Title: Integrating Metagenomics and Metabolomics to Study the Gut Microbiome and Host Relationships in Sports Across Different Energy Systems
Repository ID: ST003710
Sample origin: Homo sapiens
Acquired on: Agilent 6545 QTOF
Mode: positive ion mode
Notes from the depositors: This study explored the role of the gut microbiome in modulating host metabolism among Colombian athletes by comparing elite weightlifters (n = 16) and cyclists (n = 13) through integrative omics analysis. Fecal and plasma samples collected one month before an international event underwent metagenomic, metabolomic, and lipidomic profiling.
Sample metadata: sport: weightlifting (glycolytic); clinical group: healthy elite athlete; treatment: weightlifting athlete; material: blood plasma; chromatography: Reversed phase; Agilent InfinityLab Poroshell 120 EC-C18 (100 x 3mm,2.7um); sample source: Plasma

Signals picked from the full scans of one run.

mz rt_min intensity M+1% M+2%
777.573 17.76 1.8e3 - -
121.101 17.76 1.7e3 - -
147.066 17.78 6.2e3 - -
824.651 17.78 2.7e3 - -
765.565 17.78 2.7e3 - -
734.613 17.78 2.5e3 - -
820.676 17.78 2.3e3 - -
708.544 17.78 2.2e3 - -
860.613 17.78 1.9e3 - -
831.572 17.79 5.1e3 - -
723.540 17.79 2.9e3 - -
741.559 17.79 2.8e3 - -
801.681 17.79 1.9e3 - -
749.533 17.79 1.6e3 - -
816.590 17.81 8.3e3 - -
824.555 17.81 7.0e3 - -
798.632 17.81 5.4e3 - -
773.622 17.81 4.9e3 - -
789.669 17.81 3.5e3 - -
726.551 17.81 3.0e3 - -
824.611 17.81 2.8e3 - -
706.585 17.81 2.8e3 - -
849.775 17.81 1.7e3 - -
253.253 17.83 6.8e3 - -
755.609 17.83 3.3e3 - -
659.482 17.83 2.9e3 - -
890.532 17.83 2.1e3 - -
755.574 17.83 1.9e3 - -
312.326 17.84 5.5e3 - -
635.459 17.84 4.7e3 - -
923.495 17.84 2.9e3 - -
742.676 17.84 2.4e3 - -
826.558 17.84 2.3e3 - -
844.522 17.84 1.9e3 - -
636.470 17.84 1.8e3 - -
445.120 17.86 7.0e3 - -
637.469 17.86 6.8e3 76 -
446.121 17.86 4.2e3 - -
429.089 17.86 4.1e3 - -
263.237 17.86 3.8e3 - -
317.269 17.86 3.4e3 - -
299.259 17.86 3.0e3 - -
846.539 17.86 2.5e3 71 -
733.588 17.86 2.3e3 - -
447.118 17.86 2.2e3 - -
928.483 17.86 1.9e3 - -
799.540 17.88 6.8e3 65 -
952.482 17.88 2.6e3 - -
91.940 17.88 2.3e3 - -
930.491 17.88 1.9e3 - -
703.213 17.89 3.8e3 - -
910.513 17.89 2.3e3 - -
715.575 17.89 2.2e3 - -
960.421 17.89 2.1e3 - -
336.327 17.89 2.0e3 - -
901.502 17.89 2.0e3 - -
901.486 17.89 1.8e3 - -
59.049 17.91 5.4e3 - -
87.936 17.91 5.4e3 - -
811.030 17.91 4.2e3 - -
799.030 17.91 4.2e3 - -
889.525 17.91 3.6e3 - -
704.212 17.91 2.9e3 - -
1010.429 17.91 2.2e3 - -
872.495 17.91 2.1e3 - -
870.518 17.91 1.8e3 - -
84.946 17.93 8.2e3 - -
338.377 17.93 4.0e3 - -
800.540 17.93 3.7e3 80 -
1032.427 17.93 3.5e3 60 85
653.429 17.93 3.5e3 - -
873.497 17.93 2.7e3 70 -
758.398 17.93 2.6e3 - -
890.512 17.93 2.6e3 - -
177.112 17.93 2.5e3 - -
748.614 17.93 2.5e3 - -
720.554 17.93 2.4e3 - -
984.422 17.93 2.3e3 - -
321.316 17.93 2.1e3 - -
228.269 17.93 1.7e3 - -
615.456 17.94 8.3e3 75 -
250.863 17.94 6.4e3 - -
812.544 17.94 3.5e3 - -
813.547 17.94 2.9e3 69 -
89.060 17.94 2.6e3 - -
151.871 17.94 2.4e3 - -
149.875 17.94 2.3e3 - -
252.858 17.96 4.8e3 - -
494.713 17.96 3.0e3 - -
764.524 17.96 2.4e3 - -
1008.426 17.96 2.4e3 - -
192.858 17.96 2.3e3 - -
324.792 17.96 2.2e3 - -
493.714 17.96 2.2e3 - -
233.174 17.96 2.0e3 - -
326.789 17.96 1.9e3 - -
59.931 17.98 5.0e3 - -
118.967 17.98 4.9e3 - -
812.033 17.98 3.4e3 - -
74.938 17.98 3.2e3 - -
361.167 17.98 2.7e3 - -
575.504 17.98 2.7e3 - -
86.941 17.98 2.5e3 - -
100.967 17.98 2.4e3 - -
803.532 17.98 2.2e3 - -
215.889 17.98 2.0e3 - -
147.859 17.98 2.0e3 - -
800.668 17.98 1.9e3 - -
826.544 17.98 1.8e3 - -
986.429 17.98 1.5e3 - -
863.506 17.99 3.6e3 - -
337.167 17.99 2.8e3 - -
526.330 17.99 2.2e3 - -
874.468 17.99 2.0e3 - -
902.487 17.99 1.8e3 - -
279.093 17.99 1.8e3 - -
352.340 17.99 1.6e3 - -
102.955 18.01 4.6e3 - -
103.955 18.01 2.5e3 - -
101.948 18.01 2.2e3 - -
899.495 18.01 2.2e3 - -
121.028 18.01 2.0e3 - -
898.465 18.01 1.7e3 - -
717.589 18.01 1.3e3 - -
864.497 18.03 4.1e3 82 -
732.612 18.03 3.0e3 - -
599.505 18.03 2.5e3 - -
148.867 18.03 2.5e3 - -
841.491 18.03 2.0e3 - -
921.453 18.03 2.0e3 - -
814.565 18.03 1.7e3 - -
593.443 18.04 7.9e3 68 -
115.964 18.04 3.4e3 - -
502.331 18.04 3.1e3 - -
504.346 18.04 2.7e3 - -
752.553 18.04 1.9e3 - -
821.628 18.04 1.7e3 - -
891.518 18.04 1.6e3 - -
64.928 18.04 1.6e3 - -
891.500 18.04 1.4e3 - -
593.479 18.04 1.4e3 - -
721.588 18.04 1.3e3 - -
812.545 18.06 3.1e3 - -
79.938 18.06 2.8e3 - -
90.933 18.06 2.5e3 - -
801.536 18.06 1.9e3 - -
506.361 18.06 1.9e3 - -
340.349 18.06 1.5e3 - -
93.956 18.08 3.2e3 - -
107.049 18.08 3.0e3 - -
924.495 18.08 2.3e3 - -
102.092 18.08 1.8e3 - -
726.543 18.08 1.7e3 - -
126.967 18.08 1.4e3 - -
73.930 18.08 1.3e3 - -
895.502 18.08 1.3e3 - -
852.560 18.08 1.2e3 - -
96.938 18.09 3.5e3 - -
850.548 18.09 2.2e3 70 -
661.529 18.09 2.1e3 - -
577.484 18.09 1.9e3 - -
629.379 18.09 1.5e3 - -
68.983 18.11 2.3e3 - -
117.959 18.11 2.2e3 - -
716.573 18.11 1.7e3 - -
635.459 18.11 1.7e3 - -
864.488 18.12 4.6e3 - -
820.616 18.12 2.2e3 - -
869.521 18.12 1.7e3 - -
900.500 18.12 1.4e3 - -
578.488 18.12 1.4e3 - -
720.581 18.12 1.2e3 - -
121.101 18.14 1.7e3 - -
876.470 18.14 1.6e3 - -
852.543 18.14 1.5e3 - -
842.499 18.14 1.4e3 - -
80.940 18.16 5.0e3 - -
867.506 18.16 1.7e3 - -
571.429 18.17 4.8e3 66 -
859.500 18.17 2.2e3 - -
279.233 18.17 1.6e3 - -
114.091 18.17 1.4e3 - -
91.931 18.17 1.3e3 - -
133.101 18.17 1.2e3 - -
111.117 18.19 1.7e3 - -
123.117 18.19 1.3e3 - -
150.026 18.19 1.3e3 - -
851.496 18.19 1.2e3 - -
224.128 18.21 4.3e3 - -
95.952 18.21 2.0e3 - -
617.476 18.21 1.9e3 - -
75.936 18.21 1.9e3 - -
595.495 18.21 1.8e3 46 -
75.955 18.21 1.8e3 - -
141.114 18.21 1.5e3 - -
92.903 18.21 1.5e3 - -
281.248 18.22 5.9e3 - -
137.964 18.22 1.9e3 - -
575.468 18.22 1.8e3 - -
119.087 18.22 1.7e3 - -
253.253 18.22 1.7e3 - -
76.943 18.22 1.7e3 - -
572.434 18.22 1.6e3 - -
202.872 18.22 1.4e3 - -
147.118 18.22 1.3e3 - -
67.935 18.24 2.9e3 - -
263.238 18.24 2.0e3 - -
410.762 18.24 1.6e3 - -
243.884 18.24 1.5e3 - -
317.269 18.24 1.3e3 - -
133.930 18.24 1.3e3 - -
788.665 18.24 1.3e3 - -
102.947 18.26 2.1e3 - -
114.948 18.26 1.7e3 - -
184.885 18.26 1.7e3 - -
284.295 18.26 1.6e3 - -
398.762 18.26 1.4e3 - -
99.959 18.26 1.4e3 - -
299.259 18.26 1.4e3 - -
105.070 18.26 1.4e3 - -
576.472 18.26 1.2e3 - -
99.925 18.27 3.1e3 - -
140.951 18.27 2.6e3 - -
338.378 18.27 2.2e3 - -
156.890 18.27 2.1e3 - -
343.195 18.27 1.8e3 - -
99.935 18.27 1.6e3 - -
98.951 18.31 3.1e3 - -
319.195 18.31 1.5e3 - -
222.112 18.32 1.9e3 - -
83.930 18.32 1.9e3 - -
883.436 18.32 1.5e3 56 78
117.935 18.34 5.9e3 - -
907.436 18.34 2.4e3 52 66
866.497 18.34 2.0e3 - -
568.428 18.34 1.4e3 - -
200.858 18.34 1.3e3 - -
885.500 18.36 1.3e3 - -
68.943 18.36 1.2e3 - -
346.009 18.37 3.0e3 - -
549.416 18.37 1.6e3 - -
108.914 18.39 1.6e3 - -
302.019 18.41 6.0e3 20 -
101.940 18.41 2.3e3 - -
927.491 18.44 1.3e3 - -
112.099 18.45 2.5e3 - -
189.865 18.45 1.5e3 - -
84.937 18.49 3.3e3 - -
899.492 18.50 1.4e3 39 -
396.965 18.50 1.3e3 - -
72.985 18.50 1.2e3 - -
243.006 18.52 1.7e3 - -
122.054 18.59 1.3e3 - -
400.936 18.64 1.5e3 - -
72.954 18.65 6.5e3 - -
102.947 18.67 3.2e3 - -
121.064 18.70 1.6e3 - -
67.998 18.70 1.3e3 - -
410.787 18.74 1.4e3 - -
80.993 18.75 1.7e3 - -
217.860 18.78 1.8e3 - -
347.818 18.78 1.3e3 - -
132.102 18.82 1.2e3 - -
262.858 18.85 1.6e3 - -
307.799 18.85 1.3e3 - -
195.875 18.85 1.2e3 - -
406.791 18.87 2.1e3 - -
364.791 18.88 1.3e3 - -
248.863 18.88 1.1e3 - -
316.796 18.90 2.0e3 - -
409.788 18.90 1.4e3 - -
79.007 18.90 1.3e3 - -
318.792 18.92 8.5e3 - -
451.789 18.92 4.0e3 - -
99.976 18.92 2.8e3 - -
408.810 18.92 1.5e3 - -
597.642 18.92 1.3e3 - -
424.831 18.93 2.4e3 - -
454.786 18.95 2.8e3 - -
174.900 18.95 1.2e3 - -
105.946 18.97 2.5e3 - -
143.859 18.97 2.0e3 - -
99.958 18.98 6.0e3 - -
89.950 18.98 2.1e3 - -
96.961 19.00 2.3e3 - -
109.943 19.00 1.8e3 - -
334.787 19.00 1.3e3 - -
452.793 19.00 1.2e3 - -
128.951 19.02 8.2e3 - -
312.802 19.02 2.2e3 - -
113.975 19.02 1.3e3 - -
167.929 19.02 1.2e3 - -
74.953 19.03 2.3e3 - -
361.794 19.03 2.2e3 - -
262.856 19.03 1.6e3 - -
471.794 19.03 1.4e3 - -
53.939 19.03 1.4e3 - -
455.788 19.03 1.2e3 - -
159.854 19.03 1.2e3 - -
294.793 19.03 1.2e3 - -
71.940 19.05 7.6e3 - -
97.007 19.05 1.6e3 - -
71.948 19.07 4.5e3 - -
87.944 19.07 2.0e3 - -
74.945 19.07 1.6e3 - -
312.802 19.07 1.6e3 - -
141.958 19.07 1.5e3 - -
365.791 19.07 1.3e3 - -
118.943 19.08 5.2e3 - -
91.948 19.08 2.4e3 - -
379.785 19.08 1.4e3 - -
131.975 19.08 1.2e3 - -
100.952 19.12 3.4e3 - -
89.959 19.12 1.7e3 - -
69.934 19.13 2.8e3 - -
379.833 19.15 1.6e3 - -
525.714 19.15 1.5e3 - -
167.917 19.16 1.2e3 - -
230.890 19.18 1.5e3 - -
137.964 19.21 1.6e3 - -
453.825 19.25 1.2e3 - -
90.957 19.26 5.0e3 - -
480.717 19.28 2.2e3 - -
83.940 19.28 1.8e3 - -
284.807 19.30 1.5e3 - -
81.946 19.35 2.9e3 - -
90.904 19.35 2.0e3 - -
112.956 19.36 3.1e3 - -
144.867 19.36 2.2e3 - -
180.887 19.36 1.7e3 - -
90.966 19.38 5.0e3 - -
107.950 19.38 2.5e3 - -
119.089 19.38 1.2e3 - -
179.880 19.40 7.6e3 - -
177.864 19.40 4.9e3 - -
251.810 19.40 2.9e3 - -
188.877 19.40 2.0e3 - -
90.957 19.41 5.4e3 - -
73.962 19.41 3.6e3 - -
82.939 19.41 2.4e3 - -
88.959 19.41 2.2e3 - -
88.952 19.43 8.1e3 - -
79.942 19.43 3.1e3 - -
55.949 19.43 1.5e3 - -
319.795 19.43 1.5e3 - -
324.802 19.43 1.3e3 - -
161.870 19.45 5.0e3 - -
208.883 19.45 4.4e3 - -
97.933 19.45 2.3e3 - -
109.943 19.45 2.0e3 - -
496.710 19.45 1.5e3 - -
216.872 19.45 1.4e3 - -
247.864 19.45 1.4e3 - -
160.862 19.46 1.7e3 - -
236.877 19.46 1.4e3 - -
435.718 19.46 1.2e3 - -
218.867 19.48 6.7e3 - -
235.870 19.48 3.8e3 - -
100.932 19.48 3.5e3 - -
170.867 19.48 1.8e3 - -
111.969 19.48 1.5e3 - -
507.724 19.48 1.5e3 - -
296.807 19.48 1.4e3 - -
87.924 19.49 8.1e3 - -
509.719 19.49 4.5e3 - -
91.955 19.49 3.8e3 - -
197.890 19.49 2.4e3 - -
480.765 19.49 2.2e3 - -
453.730 19.49 1.4e3 - -
364.791 19.49 1.2e3 - -
162.877 19.51 4.6e3 - -
100.956 19.51 4.0e3 - -
196.883 19.51 3.0e3 - -
131.974 19.51 1.6e3 - -
244.867 19.53 2.9e3 - -
101.948 19.53 1.7e3 - -
97.970 19.53 1.5e3 - -
613.638 19.53 1.3e3 - -
279.804 19.53 1.3e3 - -
125.927 19.53 1.2e3 - -
130.966 19.54 3.8e3 - -
178.872 19.54 3.5e3 - -
178.922 19.54 1.7e3 - -
202.873 19.54 1.6e3 - -
53.939 19.54 1.6e3 - -
104.947 19.54 1.3e3 - -
100.948 19.56 4.9e3 - -
56.943 19.56 4.4e3 - -
86.937 19.56 3.6e3 - -
115.943 19.56 3.3e3 - -
70.958 19.56 2.4e3 - -
122.964 19.56 2.1e3 - -
195.875 19.58 1.8e3 - -
106.953 19.58 1.6e3 - -
55.943 19.58 1.5e3 - -
90.957 19.59 5.8e3 - -
88.942 19.59 4.3e3 - -
334.836 19.59 2.3e3 - -
177.884 19.59 1.4e3 - -
98.971 19.59 1.2e3 - -
